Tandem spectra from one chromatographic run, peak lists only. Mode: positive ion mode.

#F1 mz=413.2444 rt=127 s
190.1414/10
189.1382/100
144.0804/22

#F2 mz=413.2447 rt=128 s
190.1409/14
189.1376/100
144.0800/32

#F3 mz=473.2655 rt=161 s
219.1483/21
188.1249/11
187.1223/100
144.0810/5

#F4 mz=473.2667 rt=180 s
219.1492/17
188.1259/13
187.1225/100
144.0799/5

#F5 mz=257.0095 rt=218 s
240.9878/7
239.9842/68
238.9894/7
237.9862/61
160.0712/12
159.0677/100
131.0725/12
130.0651/12

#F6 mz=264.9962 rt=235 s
264.9959/100
249.9695/20
247.9687/13
238.9813/40
187.0489/15
186.0788/14
132.0671/19

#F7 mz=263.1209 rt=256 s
255.1234/47
249.9728/56
247.9704/76
186.0784/51
185.0699/31
120.0810/100
116.0709/37

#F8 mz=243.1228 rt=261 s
243.1247/30
240.9873/95
239.9835/5
161.0734/10
160.0709/100
159.0659/9
132.0758/18
131.0687/36
130.0647/22
114.0662/59

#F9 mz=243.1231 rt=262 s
243.1239/47
240.9874/67
239.9839/4
161.0739/9
160.0709/80
159.0661/8
132.0757/17
131.0686/31
130.0649/41
115.0690/5
114.0662/100

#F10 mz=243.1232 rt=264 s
243.1237/53
240.9872/41
160.0708/43
159.0663/4
132.0764/10
131.0688/17
130.0646/29
114.0659/100

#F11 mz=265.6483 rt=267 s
251.9709/14
249.9709/30
247.9699/23
243.1199/9
240.9794/19
238.9814/46
237.9860/100
225.9853/17
187.0494/20
186.0783/23
185.0707/18
159.0677/83
132.0681/26
130.0652/20
117.0575/15

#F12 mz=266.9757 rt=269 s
266.9775/24
264.9965/14
239.9839/5
238.9843/5
237.9859/100
225.9856/16
159.0675/79
131.0726/7
130.0652/7

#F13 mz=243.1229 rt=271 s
243.1236/48
240.9874/17
160.0711/17
132.0776/4
131.0688/9
130.0649/29
115.0682/5
114.0660/100

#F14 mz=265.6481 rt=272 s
237.9861/100
225.9863/17
159.0675/85
131.0727/8
130.0648/8

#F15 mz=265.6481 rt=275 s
237.9860/100
225.9862/15
159.0678/81
131.0728/5
130.0653/7

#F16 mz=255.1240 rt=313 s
255.1251/100
241.1034/22
240.1004/79
239.0928/5
223.9887/21
221.9908/17
198.1021/5
172.0945/4
171.0912/31
157.0741/12
156.0677/45
155.0604/11
154.0647/10
144.0796/13
143.0726/27
140.0815/8
130.0648/25
88.0870/12

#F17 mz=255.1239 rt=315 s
255.1252/100
241.1034/21
240.1005/80
239.0930/5
223.9889/25
221.9910/20
198.1023/5
172.0948/4
171.0914/30
157.0742/12
156.0678/43
155.0606/10
154.0649/10
144.0795/13
143.0726/32
140.0816/7
130.0649/23
88.0870/9

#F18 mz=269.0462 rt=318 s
269.0466/50
267.0486/43
224.9923/8
223.9888/67
222.9943/8
221.9909/66
144.0760/14
143.0727/100

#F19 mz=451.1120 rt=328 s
451.1123/100
409.0563/5
408.0536/31
407.0578/7
406.0556/34
328.1390/17
327.1358/89
326.1287/63
313.1176/7
312.1131/29

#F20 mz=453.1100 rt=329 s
453.1104/100
451.1122/82
409.0567/8
408.0533/30
407.0585/8
406.0547/32
328.1393/23
327.1360/83
326.1287/65
313.1165/8
312.1131/33
310.1344/3
309.1012/4
299.1183/3

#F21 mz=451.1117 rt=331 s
451.1127/100
409.0556/4
408.0527/30
407.0585/8
406.0547/35
328.1402/15
327.1359/89
326.1283/67
313.1165/6
312.1128/34
299.1170/4

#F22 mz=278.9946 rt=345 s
278.9951/9
277.1334/100
276.9958/9
262.1093/8
261.1025/4
236.1064/5
221.9913/35
197.0705/5
144.0778/6
143.0726/24
134.0598/6
130.0650/14
119.0491/6

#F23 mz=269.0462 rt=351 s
269.0470/41
267.0480/33
224.9923/5
223.9893/55
222.9941/6
221.9912/48
144.0769/11
143.0726/100

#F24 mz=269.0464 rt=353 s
269.0465/31
267.0482/28
224.9926/6
223.9888/53
222.9948/6
221.9911/45
159.0674/4
144.0772/13
143.0726/100
117.0571/4

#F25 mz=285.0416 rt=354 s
285.0417/11
283.0431/11
255.1236/6
224.9911/9
223.9887/100
222.9947/9
221.9907/88
144.0764/11
143.0724/78
130.0654/6
121.0640/4

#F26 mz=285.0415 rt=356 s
285.0414/15
283.0447/12
255.1229/6
240.0994/5
224.9917/8
223.9889/100
222.9947/12
221.9907/97
144.0770/16
143.0725/100
130.0642/7
121.0645/6

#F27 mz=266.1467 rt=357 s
223.9888/29
222.9935/9
221.9909/73
144.0778/11
143.0727/100
130.0654/5
117.0574/6

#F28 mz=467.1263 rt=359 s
467.1270/52
465.1279/47
423.0719/13
422.0687/70
421.0731/21
420.0704/68
386.2042/10
385.2017/26
342.1552/9
341.1498/41
340.1441/100
326.1274/16
325.1201/11
297.1024/17
281.0091/5
279.0089/7
276.9970/5
254.1288/6

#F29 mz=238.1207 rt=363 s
238.1207/100
223.0970/10
215.0827/6
208.0746/5
171.0056/4
170.0605/7
159.0676/8
157.0760/5
144.0803/7
143.0725/10
142.0646/7
130.0653/10
117.0572/11
115.0539/6

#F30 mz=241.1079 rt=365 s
241.1078/6
239.0624/100
235.0997/4
223.0816/4
221.0826/7
213.9995/4
199.9833/4
195.0495/10
193.0517/13

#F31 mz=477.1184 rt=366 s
477.1176/36
475.1200/32
237.0959/31
236.1016/15
235.0986/100
220.0751/9

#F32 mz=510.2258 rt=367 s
508.3402/13
490.3303/6
256.1257/14
255.1229/100
240.0997/10

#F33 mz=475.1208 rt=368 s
475.1211/41
237.0966/22
236.1025/13
235.0991/100
220.0759/7

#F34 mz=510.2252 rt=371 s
508.3438/5
256.1262/18
255.1235/100
240.1002/12

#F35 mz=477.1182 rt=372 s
477.1191/40
475.1216/32
237.0964/30
236.1028/13
235.0992/100
220.0754/8

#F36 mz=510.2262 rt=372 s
508.3425/7
256.1263/14
255.1236/100
240.1003/13

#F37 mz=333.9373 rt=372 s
333.9370/100
332.1758/14
331.9394/46
320.9105/10
318.9136/14
317.9068/4
316.9158/9
290.8947/6
287.1173/5
259.1239/6
255.0187/4
239.9949/6
237.9967/8
225.9921/9
223.9940/12
174.1021/6
130.0642/11

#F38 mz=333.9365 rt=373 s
333.9377/100
332.1760/10
331.9402/38
320.9126/8
318.9134/21
316.9171/8
290.8963/5
259.1224/9
239.9958/8
237.9975/8
225.9919/9
223.9942/11
130.0651/12

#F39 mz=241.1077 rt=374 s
239.0631/100
235.1002/4
221.0835/6
195.0504/10
193.0526/13

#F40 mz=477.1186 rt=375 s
477.1194/39
475.1219/34
238.0999/4
237.0968/32
236.1030/14
235.0993/100
220.0763/9

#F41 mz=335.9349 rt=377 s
335.9353/53
334.1892/7
334.1570/8
333.9374/100
320.9107/8
318.9133/20
317.9080/5
303.8964/5
290.8948/4
255.0184/7
239.9962/8
237.9964/4
225.9924/8
174.1027/5
130.0649/18
96.0805/5

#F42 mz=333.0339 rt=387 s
333.0339/100
321.0124/2
320.0087/30
319.0125/5
318.0106/34
251.0001/3
249.0014/5
235.9764/5
233.9771/5
209.9729/2
207.9754/2
198.0786/1
197.0943/4
170.0832/11
169.0757/6
156.0674/1
143.0724/1
130.0655/1

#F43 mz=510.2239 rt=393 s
510.2249/84
423.1461/4
336.0850/9
335.0818/31
309.1021/5
296.0942/10
256.1092/22
255.1239/100
254.1166/4
240.1006/16
171.0916/8
88.0871/13

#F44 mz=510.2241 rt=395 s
510.2246/52
336.0851/5
335.0819/20
296.0952/6
256.1260/17
256.1105/14
255.1239/100
240.1007/15
171.0918/7
88.0872/8

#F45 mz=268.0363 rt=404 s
268.0343/100
266.2471/16
260.0184/5
254.1151/6
254.0098/6
253.0104/7
252.0123/6
237.9910/6
223.9880/26
221.9906/21
216.0787/5
190.0618/6
159.0677/6
156.0675/5
143.0722/43
130.0659/5
128.0398/10
127.0323/12

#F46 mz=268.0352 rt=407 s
268.0352/100
266.2477/8
260.0197/4
254.1168/4
254.0113/9
253.0114/7
252.0132/8
237.9908/5
236.9953/4
223.9892/18
221.9912/17
206.0420/4
156.0670/4
143.0728/30
128.0395/4

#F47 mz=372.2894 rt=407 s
372.2900/100
372.2302/4

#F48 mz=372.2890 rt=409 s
372.2895/100
128.0820/10

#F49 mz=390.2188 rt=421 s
390.2188/100
388.3183/4
388.2036/9
354.2413/6
181.1216/4
131.0849/3
119.0853/3
91.0544/4

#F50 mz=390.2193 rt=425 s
390.2191/100
388.2846/7
388.2063/3
354.2421/3
159.1167/4
119.0857/3
117.0694/3
91.0542/4

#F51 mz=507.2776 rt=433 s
507.2787/15
303.2065/6
149.1152/11
148.1119/100

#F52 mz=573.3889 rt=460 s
573.3895/100
556.3818/8
555.3793/24
537.3683/4

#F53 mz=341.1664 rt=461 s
339.0943/17
246.0714/11
245.0720/100
240.2327/5
191.1792/10
171.0583/19
170.0504/19
169.0427/19
152.0528/5
151.0495/63
139.0322/13
128.0163/6
127.0323/15
124.0396/5
123.0549/4

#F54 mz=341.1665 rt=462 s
339.0936/19
246.0699/11
245.0717/100
240.2314/8
191.1790/11
171.0580/24
170.0503/20
169.0427/18
165.0654/5
154.0186/4
152.0520/4
151.0495/64
139.0322/16
128.0159/6
127.0322/14
124.0397/9
123.0548/4

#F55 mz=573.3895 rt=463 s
573.3889/100
556.3817/9
555.3796/24

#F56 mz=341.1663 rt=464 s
339.0938/19
246.0714/10
245.0715/100
191.1790/13
171.0578/25
170.0500/26
169.0421/19
165.0650/6
151.0495/67
139.0323/13
127.0323/17
124.0392/9
123.0554/4

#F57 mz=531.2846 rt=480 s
531.2844/100
529.2604/6
528.2538/10
475.2344/5
340.1060/5
339.1201/5
338.0742/4
337.0729/5
295.1291/4
294.1225/5
202.0626/3
191.1790/3

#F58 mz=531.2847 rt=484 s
531.2842/100
342.1135/4
341.1099/27
340.1047/89
322.0937/5
297.1180/4
296.1143/21
295.1072/37

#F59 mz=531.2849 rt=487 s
531.2861/100
528.2538/4
342.1140/4
341.1111/26
340.1054/89
322.0949/4
296.1147/22
295.1076/35

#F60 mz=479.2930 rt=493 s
479.2907/16
288.1055/17
287.1024/100
191.1795/12
151.0500/15
137.0594/11

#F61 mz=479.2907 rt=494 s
479.2897/16
288.1051/17
287.1024/100
191.1786/12
151.0497/16
137.0596/13

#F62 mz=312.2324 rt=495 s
312.2317/100
310.2377/16
166.1463/21
122.0599/98
119.0858/15

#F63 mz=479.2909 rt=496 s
479.2900/17
288.1054/15
287.1019/100
191.1789/15
151.0498/15
137.0589/9

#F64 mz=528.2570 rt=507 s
528.2530/100
525.1897/15
508.3613/20
475.2326/51
474.2251/17
473.2191/44
401.2080/24
340.1048/22
337.0731/31
331.2458/25
330.2427/97
287.1560/24
227.0673/34
202.0633/26
191.1787/41
189.0307/41
142.0494/15
127.0151/62

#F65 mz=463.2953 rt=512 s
463.2943/11
272.1099/16
271.1068/100
191.1788/9
151.0497/16
121.0646/12

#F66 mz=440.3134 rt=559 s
440.3123/100
438.2952/6
437.2916/9
422.3020/6
225.1261/6
191.1779/10
155.0625/8
135.1165/5
107.0852/5
105.0335/11
76.0756/6

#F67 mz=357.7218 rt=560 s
357.7213/100
335.1919/6
191.1787/14
149.1322/4
135.1164/8
121.1005/8
109.1003/7
107.0851/6
95.0851/8
93.0702/4

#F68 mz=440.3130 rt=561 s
440.3128/100
438.2927/6
437.2910/5
422.3015/6
248.1244/7
247.1168/4
191.1783/9
155.0630/6
135.1167/4
121.1000/4
107.0853/6
105.0333/7
76.0759/7

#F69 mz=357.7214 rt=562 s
357.7210/100
335.1916/3
191.1787/11
149.1312/5
135.1159/8
121.1010/7
109.1007/5
107.0856/4
95.0854/5

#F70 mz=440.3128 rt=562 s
440.3123/100
438.2938/6
437.2920/6
422.3035/6
248.1261/7
247.1162/6
191.1784/10
155.0629/10
135.1159/4
105.0328/5
76.0759/9

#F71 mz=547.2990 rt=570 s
547.3021/10
357.7216/8
350.7141/12
344.2093/10
343.7057/24
191.1793/14
188.1262/12
188.0525/8
187.1221/100
144.0807/10

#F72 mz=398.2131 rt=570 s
398.2082/63
191.1789/16
184.0728/100
109.1007/14

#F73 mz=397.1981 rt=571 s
397.1977/100
395.2733/3
184.0728/19

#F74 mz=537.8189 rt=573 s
434.1491/5
376.2202/13
375.2162/60
351.7181/14
351.2158/45
350.7141/100
343.7045/13
307.1695/6
191.1787/26
163.1476/7

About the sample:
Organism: Smenospongia (sponge)
Preparation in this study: Freeze-dried sponge tissue extracted in dichloromethane-methanol 1:1, resuspended in methanol; C18 reversed-phase UPLC, Bruker ImpactII Qq-TOF, positive ESI, data-dependent MS/MS.
Sample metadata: material: frozen sponge tissue; setting: Florida Keys; method: C18 reversed phase, positive ESI, Bruker ImpactII Qq-TOF; extract: dichloromethane-methanol (1:1)
Data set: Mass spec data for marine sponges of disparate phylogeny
